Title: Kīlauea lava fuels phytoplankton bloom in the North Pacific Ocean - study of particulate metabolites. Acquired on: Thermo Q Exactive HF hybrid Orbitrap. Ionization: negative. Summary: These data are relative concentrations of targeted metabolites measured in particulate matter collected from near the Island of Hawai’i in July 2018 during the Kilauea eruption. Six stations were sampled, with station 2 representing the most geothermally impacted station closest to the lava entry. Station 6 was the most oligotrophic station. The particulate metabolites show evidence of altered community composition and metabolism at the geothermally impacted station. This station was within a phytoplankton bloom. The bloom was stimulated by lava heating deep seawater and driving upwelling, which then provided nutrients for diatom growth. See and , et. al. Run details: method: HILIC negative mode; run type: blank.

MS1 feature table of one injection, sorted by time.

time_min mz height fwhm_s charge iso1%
15.74 132.983 2.6e5 50 - -
15.74 171.138 8.4e4 8 - -
15.75 60.974 1.1e5 29 - -
15.75 85.028 6.9e4 8 - -
15.77 187.930 7.4e4 8 - -
15.77 283.630 7.3e4 8 - -
15.78 227.763 1.3e5 6 - -
15.80 222.915 8.1e4 15 - -
15.82 372.872 5.4e4 12 - -
15.83 131.082 1.0e5 15 - -
15.83 149.962 8.9e4 26 - -
15.85 61.027 2.0e5 15 - -
15.85 291.869 1.1e5 30 - -
15.90 164.895 1.8e5 20 - -
15.90 171.138 6.9e4 12 - -
15.91 159.893 2.7e5 18 - -
15.91 227.763 1.1e5 11 - -
15.91 61.009 1.0e5 9 - -
15.91 318.849 9.5e4 5 - -
15.93 241.870 7.9e4 19 - -
15.93 96.976 5.9e4 9 - -
15.93 117.018 5.6e4 16 - -
15.94 60.967 2.8e5 15 - -
15.94 156.894 2.4e5 14 - -
15.94 158.892 1.6e5 13 - -
15.96 161.893 1.6e5 19 - -
15.98 60.957 2.1e5 49 - -
15.98 94.963 1.4e5 7 - -
15.98 288.902 6.2e4 9 - -
16.01 137.940 1.0e5 15 - -
16.07 241.895 1.5e5 11 - -
16.07 133.017 8.4e4 24 - -
16.07 180.957 6.3e4 7 - -
16.09 115.039 9.1e4 65 - -
16.10 312.876 9.3e4 9 - -
16.10 112.985 7.9e4 8 - -
16.12 61.036 2.0e5 61 - -
16.12 283.630 9.4e4 163 - -
16.12 290.867 8.9e4 13 - -
16.12 237.904 6.0e4 6 - -
16.14 61.114 2.7e5 4 - -
16.14 133.984 9.7e4 24 - -
16.14 134.981 9.5e4 55 - -
16.14 154.947 7.6e4 17 - -
16.15 213.074 2.6e5 8 - -
16.15 272.884 1.2e5 58 - -
16.15 228.905 7.8e4 5 - -
16.17 61.009 1.6e5 24 - -
16.17 227.764 1.5e5 36 - -
16.17 84.008 9.2e4 22 - -
16.18 120.056 2.0e5 6 - -
16.18 98.024 1.3e5 15 - -
16.18 195.919 8.3e4 9 - -
16.20 171.138 7.8e4 13 - -
16.21 184.007 7.8e4 7 - -
16.21 233.155 5.7e4 7 - -
16.23 258.883 1.0e5 14 - -
16.23 249.884 8.4e4 9 - -
16.23 320.865 7.7e4 6 - -
16.25 61.027 2.1e5 27 - -
16.25 134.894 1.5e5 29 - -
16.25 261.892 1.3e5 18 - -
16.25 372.872 6.4e4 7 - -
16.26 60.957 1.5e5 7 - -
16.26 249.912 6.9e4 9 - -
16.28 134.960 7.8e4 12 - -
16.28 279.890 7.5e4 12 - -
16.28 196.903 7.0e4 11 - -
16.28 96.969 6.9e4 10 - -
16.29 284.269 5.2e4 14 - -
16.31 60.974 1.4e5 30 - -
16.31 89.023 6.5e4 7 - -
16.31 117.018 6.3e4 18 - -
16.33 61.009 1.1e5 6 - -
16.34 192.911 1.2e5 49 - -
16.34 172.976 9.5e4 36 - -
16.34 150.938 7.3e4 6 - -
16.34 111.019 5.1e4 5 - -
16.36 237.905 1.1e5 11 - -
16.37 172.957 1.2e5 105 - -
16.37 223.931 8.3e4 11 - -
16.40 61.009 8.4e4 5 - -
16.42 324.855 7.5e4 18 - -
16.42 264.943 6.5e4 9 - -
16.44 199.170 7.3e4 17 - -
16.45 280.906 1.1e5 53 - -
16.45 133.984 9.2e4 10 - -
16.47 250.894 9.8e4 12 - -
16.48 60.957 1.7e5 17 - -
16.48 306.900 9.3e4 36 - -
16.52 214.081 2.5e5 45 - -
16.52 320.865 9.1e4 36 - -
16.56 109.040 2.8e5 5 - -
16.56 91.029 2.2e5 6 - -
16.58 60.978 8.7e4 9 - -
16.59 61.005 1.2e5 12 - -
16.59 192.911 9.4e4 24 - -
16.59 288.902 9.1e4 10 - -
16.61 114.933 2.7e5 55 - -
16.61 210.059 2.1e5 22 - -
